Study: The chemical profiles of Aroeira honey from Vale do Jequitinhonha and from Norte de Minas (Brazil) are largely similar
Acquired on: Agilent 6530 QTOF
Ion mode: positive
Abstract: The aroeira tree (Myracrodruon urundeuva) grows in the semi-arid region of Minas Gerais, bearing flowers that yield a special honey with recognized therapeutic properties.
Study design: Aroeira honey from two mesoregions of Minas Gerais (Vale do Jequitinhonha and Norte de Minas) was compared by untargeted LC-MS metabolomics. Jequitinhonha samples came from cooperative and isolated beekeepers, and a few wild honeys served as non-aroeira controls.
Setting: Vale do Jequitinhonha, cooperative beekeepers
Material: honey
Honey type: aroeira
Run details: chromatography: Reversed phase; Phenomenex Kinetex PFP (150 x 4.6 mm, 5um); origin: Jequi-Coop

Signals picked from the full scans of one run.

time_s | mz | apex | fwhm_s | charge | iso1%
407 | 124.041 | 1.0e3 | 17 | - | -
407 | 118.919 | 4.3e3 | 130 | - | -
407 | 354.156 | 1.4e3 | 4 | - | -
408 | 313.132 | 1.0e3 | 6 | - | -
408 | 409.157 | 1.2e3 | 3 | - | -
408 | 140.953 | 1.1e3 | 5 | - | -
409 | 353.303 | 1.4e3 | 26 | - | -
409 | 150.093 | 1.1e3 | 11 | - | -
409 | 180.102 | 2.5e3 | 4 | - | -
409 | 110.976 | 2.5e3 | 18 | - | -
409 | 333.107 | 1.4e3 | 10 | - | -
409 | 123.098 | 1.1e3 | 15 | - | -
409 | 243.942 | 1.1e3 | 14 | - | -
410 | 230.130 | 3.1e3 | 4 | 1 | 15
410 | 342.108 | 1.5e3 | 4 | - | -
410 | 170.997 | 1.4e3 | 14 | - | -
410 | 156.077 | 2.8e3 | 4 | - | -
410 | 256.109 | 1.6e3 | 4 | - | -
410 | 245.079 | 1.1e3 | 5 | - | -
410 | 365.110 | 1.0e3 | 5 | - | -
411 | 125.024 | 3.5e3 | 4 | - | -
411 | 274.119 | 2.9e3 | 4 | - | -
411 | 258.125 | 1.6e3 | 4 | - | -
411 | 105.035 | 1.2e3 | 18 | - | -
411 | 180.979 | 1.1e3 | 5 | - | -
411 | 230.176 | 1.0e3 | 6 | - | -
412 | 217.061 | 1.2e3 | 6 | - | -
412 | 140.963 | 1.2e3 | 3 | - | -
412 | 315.154 | 1.2e3 | 13 | - | -
412 | 126.949 | 1.1e3 | 7 | - | -
412 | 501.159 | 2.5e3 | 4 | - | -
412 | 262.111 | 1.5e3 | 2 | - | -
412 | 116.932 | 1.4e3 | 12 | - | -
412 | 153.139 | 1.4e3 | 15 | - | -
412 | 137.963 | 1.3e3 | 4 | - | -
413 | 298.130 | 4.2e3 | 7 | - | -
413 | 175.087 | 4.0e3 | 12 | 1 | 19
413 | 132.044 | 2.3e3 | 6 | - | -
413 | 247.111 | 1.5e3 | 4 | - | -
413 | 191.119 | 1.2e3 | 2 | - | -
